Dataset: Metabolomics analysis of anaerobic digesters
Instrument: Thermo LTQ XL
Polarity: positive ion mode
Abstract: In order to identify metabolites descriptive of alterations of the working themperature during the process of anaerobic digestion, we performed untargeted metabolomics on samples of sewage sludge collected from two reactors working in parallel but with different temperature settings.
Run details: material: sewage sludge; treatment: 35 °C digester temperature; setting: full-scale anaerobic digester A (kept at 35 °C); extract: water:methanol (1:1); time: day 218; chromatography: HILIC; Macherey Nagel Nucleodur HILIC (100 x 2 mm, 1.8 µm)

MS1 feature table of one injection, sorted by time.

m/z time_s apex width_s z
308.113 695 1.2e4 7 -
192.024 695 1.2e4 10 -
240.109 695 1.2e4 14 -
186.991 696 3.3e4 15 -
510.057 696 2.3e4 34 -
286.123 696 1.7e4 5 -
88.075 697 7.8e4 15 -
428.055 697 4.3e4 35 -
82.026 697 4.1e4 21 -
96.921 697 4.0e4 28 -
324.076 697 1.6e4 16 -
491.607 697 1.2e4 11 -
77.071 697 1.1e4 9 -
148.060 698 4.7e4 13 -
480.616 698 1.8e4 6 -
216.063 698 1.3e4 8 -
346.051 699 1.0e5 55 -
300.946 699 8.4e4 30 -
260.927 699 3.2e4 40 -
310.099 699 2.6e4 52 -
451.151 699 2.2e4 7 -
242.962 699 2.0e4 7 -
593.201 700 1.4e5 120 1
406.072 700 6.3e4 38 -
452.634 700 3.9e4 44 -
308.090 700 3.6e4 16 -
268.097 700 3.1e4 8 -
597.172 700 3.0e4 7 -
326.956 700 2.2e4 6 -
460.621 700 1.7e4 11 -
187.002 700 1.6e4 11 -
367.979 700 1.6e4 6 -
464.952 700 1.4e4 7 -
330.060 700 1.3e4 34 -
609.175 701 6.5e4 29 -
104.961 701 2.1e4 21 -
611.172 701 1.7e4 13 -
164.113 701 9.0e3 5 -
180.987 702 5.7e4 11 -
308.101 702 4.5e4 18 -
